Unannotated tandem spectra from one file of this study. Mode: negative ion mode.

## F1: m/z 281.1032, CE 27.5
209.081:100
281.103:99
165.091:35
221.081:29
125.060:17
125.023:15
97.028:13
137.023:13
155.034:9
263.092:9
123.080:9
81.033:8
197.045:8
235.097:6

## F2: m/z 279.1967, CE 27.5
171.102:100
261.186:96
279.197:64
107.086:42
262.189:9
217.196:7
59.013:6
185.118:5
172.106:5

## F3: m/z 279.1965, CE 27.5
279.197:100
99.080:23
59.013:4
57.033:3
195.139:3
125.096:3
235.170:3
167.107:3
235.206:2
179.107:2
185.118:2
83.049:1
96.959:1
123.080:1

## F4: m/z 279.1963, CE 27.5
279.197:100
185.117:10
69.958:5
125.096:4
197.118:3
135.081:3
59.012:2
96.959:2
123.080:2
57.033:1
71.013:1
141.127:1
97.065:1
69.955:1

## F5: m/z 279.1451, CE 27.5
71.013:100
101.023:77
59.013:67
85.028:43
113.024:43
161.045:39
89.023:32
73.028:26
279.146:22
99.008:15
119.034:13
159.029:12
83.013:11
132.029:11

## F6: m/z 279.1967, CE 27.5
171.102:100
261.186:96
279.197:64
107.086:42
262.189:9
217.196:7
59.013:6
185.118:5
172.106:5

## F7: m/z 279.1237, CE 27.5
279.124:100
168.006:67
140.011:40
139.003:25
111.008:21
136.987:13
124.015:12
127.003:10
235.133:9
169.012:6
154.998:4
72.992:4
125.024:3
65.002:3

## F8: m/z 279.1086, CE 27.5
59.013:100
89.023:79
71.013:71
279.109:59
101.023:49
119.034:36
113.023:26
85.028:13
70.062:10
99.044:8
117.055:6
72.992:6
58.005:5

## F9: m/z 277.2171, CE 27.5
277.217:100
59.013:10
205.159:2
133.029:1
233.190:1
152.916:1
194.928:1
71.012:1
121.028:1
262.121:1
177.018:1
79.956:1
259.207:1
81.952:1

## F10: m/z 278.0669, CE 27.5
119.049:100
278.067:35
162.055:26
115.003:26
114.019:26
163.039:18
132.029:17
71.012:13
145.028:11
93.033:9
216.066:8
147.044:6
190.086:4
234.077:4

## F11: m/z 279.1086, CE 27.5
279.109:100
59.013:95
89.023:64
71.013:57
101.023:35
117.055:29
119.034:26
99.044:23
113.023:23
85.028:14
72.992:5
71.049:5
179.055:4
95.012:4

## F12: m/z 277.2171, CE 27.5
277.217:100
59.013:10
205.159:2
194.927:1
233.190:1
71.012:1
233.226:1
259.206:1
79.956:1
121.028:1
275.201:1
78.957:1
152.916:1

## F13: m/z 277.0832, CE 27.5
174.055:100
130.065:92
190.050:73
144.044:35
146.060:29
58.028:17
59.012:14
131.037:9
218.045:8
128.050:7
131.069:6
129.057:5
172.039:5
175.058:5

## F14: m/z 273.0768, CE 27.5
167.034:100
273.077:52
123.044:48
81.033:27
119.049:24
125.023:15
93.033:12
83.013:9
179.034:8
151.003:6
189.055:4

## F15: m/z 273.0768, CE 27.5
167.034:100
273.077:66
123.044:40
81.033:29
119.049:26
125.023:13
83.013:8
93.033:6
168.037:4
151.003:4

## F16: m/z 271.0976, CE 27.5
121.028:100
135.044:69
271.097:60
149.060:59
123.044:36
134.036:28
108.021:22
147.044:21
91.054:17
133.029:9
93.033:5
122.031:4

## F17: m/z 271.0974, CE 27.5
271.098:100
135.044:80
109.028:54
149.060:18
147.044:16
121.028:15
123.044:13
91.054:13
108.020:12
134.036:11
256.074:9
241.050:7
214.063:7
197.060:5

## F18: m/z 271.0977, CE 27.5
123.044:100
271.097:56
108.021:50
165.018:13
179.034:11
121.028:7
150.032:5
149.023:4

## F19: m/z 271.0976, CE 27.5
123.044:100
271.097:60
108.020:53
125.023:24
165.018:13
179.034:12
121.028:9
145.028:6
255.067:4

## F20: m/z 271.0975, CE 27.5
271.097:100
135.044:81
109.028:72
177.018:37
93.033:34
133.029:32
121.028:21
147.044:18
149.060:17
123.044:16
241.050:13
91.054:12
134.036:12
108.020:11

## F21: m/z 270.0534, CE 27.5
255.030:100
227.035:57
270.053:9
199.040:9
256.034:8
171.044:7
211.039:5

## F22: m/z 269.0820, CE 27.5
269.082:100
135.008:63
91.018:45
153.018:39
254.058:11

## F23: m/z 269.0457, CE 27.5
269.046:100
133.029:49
91.018:10
153.019:9
135.008:9
213.055:6
241.051:4
225.056:4
197.060:4
201.055:3
224.047:3
169.065:2
227.035:2
195.045:2

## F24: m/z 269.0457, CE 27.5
269.045:100
133.029:86
135.008:9
153.018:8
91.018:7
134.032:4

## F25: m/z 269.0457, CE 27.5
269.045:100
133.029:86
135.008:9
153.018:8
91.018:7
134.032:4

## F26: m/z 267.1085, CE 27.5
71.013:100
59.013:81
113.023:68
101.023:61
85.028:59
89.023:38
161.045:31
73.028:22
267.108:21
75.007:15
87.007:15
99.008:15
135.044:14
83.013:13

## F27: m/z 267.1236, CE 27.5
59.013:100
223.134:31
252.043:7

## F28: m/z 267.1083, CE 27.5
71.013:100
59.013:83
101.023:78
85.028:44
113.023:37
161.045:37
89.023:34
73.028:30
267.108:28
105.054:14
83.013:12
99.008:11
119.034:11
95.012:8

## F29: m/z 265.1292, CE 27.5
71.013:100
59.013:82
101.023:79
85.028:46
113.023:45
161.045:42
89.023:26
73.028:26
265.129:20
55.018:11
159.029:11
83.013:10
119.034:9
95.013:9

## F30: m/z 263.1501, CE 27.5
71.013:100
101.023:97
59.013:69
85.028:54
73.028:43
113.023:40
161.045:26
83.013:21
99.008:17
263.150:16
89.023:10
115.050:9
55.018:7
95.012:7

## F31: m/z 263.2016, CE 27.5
263.201:100
59.013:3
245.190:1
71.013:1
191.034:1
130.898:1
180.064:1
191.182:1
220.079:1

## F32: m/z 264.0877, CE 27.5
114.019:100
70.029:23
134.060:21
117.034:10
232.061:9
96.992:9
220.143:9
71.012:6
146.045:6
205.118:6
91.054:4
160.076:4

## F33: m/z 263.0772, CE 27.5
59.013:100
219.139:12
204.115:8
151.075:6
191.035:6
139.076:6
134.823:5
95.013:5
125.060:5

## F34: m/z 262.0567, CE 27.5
96.044:100
85.028:62
142.014:32
158.045:16
70.029:13
129.018:11
97.028:8
128.034:7
202.035:7
87.044:6
99.008:6
69.033:6
71.013:5
115.039:4

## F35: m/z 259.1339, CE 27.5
259.134:100
189.055:59
230.094:58
175.076:56
203.071:26
159.044:22
171.044:21
146.036:19
161.060:19
189.091:12
135.044:9
204.078:9
147.044:9
218.094:9

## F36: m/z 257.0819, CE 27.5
151.039:100
257.082:15
107.049:14
109.028:10
65.038:10
93.033:5

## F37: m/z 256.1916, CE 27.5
74.023:100
256.192:33
212.201:4

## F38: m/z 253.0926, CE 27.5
59.013:100
71.013:30
89.023:21
101.023:20
193.071:16
211.059:15
253.092:15

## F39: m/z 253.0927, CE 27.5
59.013:100
101.023:14
71.013:12
73.028:12

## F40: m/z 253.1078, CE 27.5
253.108:100
125.023:24
169.013:19
140.011:11
168.006:8
111.008:6
124.015:5
139.003:5
136.987:4
127.003:3
209.154:2
59.013:2
67.017:1
110.000:1

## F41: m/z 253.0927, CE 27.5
59.012:100
193.071:24
161.044:10
78.958:10
101.023:8
72.992:7
71.012:6
73.028:5
87.008:4
192.939:4

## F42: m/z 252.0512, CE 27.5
136.039:100
252.051:20
93.033:17
118.029:15
115.003:14
71.013:7
164.071:7
137.024:7
208.061:6

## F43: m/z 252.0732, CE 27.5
79.956:100
252.073:33
188.111:9

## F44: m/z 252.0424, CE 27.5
252.043:100
223.040:45
195.044:27
132.021:19
224.046:11
91.018:9
135.008:7
208.053:7
153.019:4
167.049:3
196.049:2
180.057:2

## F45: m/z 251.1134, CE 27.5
71.013:100
101.023:86
59.012:54
85.028:48
113.023:42
161.045:41
73.028:34
89.023:22
251.114:19
83.012:15
99.008:14
159.029:11
55.017:8
119.034:7

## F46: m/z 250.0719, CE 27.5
88.039:100
132.029:97
115.003:16
250.072:10
71.012:9
114.018:6

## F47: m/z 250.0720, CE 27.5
132.029:100
88.039:85
115.003:14
250.072:12
71.013:7
114.019:5
135.044:5

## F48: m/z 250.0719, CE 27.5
132.029:100
88.039:82
115.003:15
250.072:12
71.013:6
114.019:6

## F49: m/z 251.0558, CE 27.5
147.044:100
165.055:94
59.013:76
119.049:16
72.992:8
166.058:5
80.964:5
207.066:5
71.012:4
148.047:4

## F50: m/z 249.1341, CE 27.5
101.023:100
71.013:94
59.013:75
85.028:51
73.028:45
113.023:39
83.013:28
249.132:18
161.045:16
99.008:15
55.018:14
57.033:8
95.012:7
72.992:7

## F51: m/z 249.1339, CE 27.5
101.023:100
71.013:88
59.013:67
85.028:56
73.028:39
113.023:35
83.013:20
161.045:19
249.133:18
99.008:14
55.018:12
57.033:8
72.992:7
159.029:7

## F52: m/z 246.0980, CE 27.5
74.023:100
88.039:73
130.086:69
246.098:66
202.108:60
131.070:58
115.003:46
71.013:28
228.086:6
75.007:5
132.029:5

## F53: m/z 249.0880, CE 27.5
144.045:100
190.050:61
146.060:46
118.065:14
131.037:13
128.049:12
127.050:11
172.040:10
58.028:9
132.029:7
88.039:6
145.048:5

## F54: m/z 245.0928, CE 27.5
74.023:100
203.082:95
245.093:81
116.034:36
116.049:31
58.028:25
98.024:24
70.029:18
201.103:10
142.065:8
204.085:8
159.092:7
72.008:5

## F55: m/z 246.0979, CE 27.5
130.086:100
210.076:36
109.016:27
142.086:14
140.107:12
71.013:11
74.023:11
228.088:10
204.086:9
246.099:9
166.086:9
184.097:6
186.076:4
96.008:4

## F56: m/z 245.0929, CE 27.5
74.023:100
203.082:76
245.093:49
116.049:37
58.028:28
116.034:25
98.024:22
70.029:15
142.065:9
201.103:8
159.092:8
72.008:5
204.085:5
130.065:4

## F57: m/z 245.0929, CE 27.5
74.023:100
203.082:74
245.093:57
116.049:37
116.034:27
58.028:24
98.024:23
70.029:15
142.065:9
201.103:8
71.012:5
204.085:5
130.065:5
59.013:4

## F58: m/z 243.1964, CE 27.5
243.196:100
197.190:76
198.194:6
195.175:6

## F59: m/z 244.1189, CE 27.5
88.039:100
128.107:63
244.119:48
129.091:30
200.129:22
115.003:21
71.013:11
132.029:5
114.019:5
96.992:5
226.107:4
182.118:4

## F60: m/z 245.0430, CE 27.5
119.034:100
59.013:96
69.907:82
87.007:78
101.023:73
71.013:68
89.023:50
78.958:45
245.045:45
85.028:41
208.988:34
152.995:32
175.042:30
72.992:28

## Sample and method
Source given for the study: Indigofera bungeana
MS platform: Q Exactive
Title: Reference metabolome of Indigofera bungeana, several tissues, redundant spectra removed
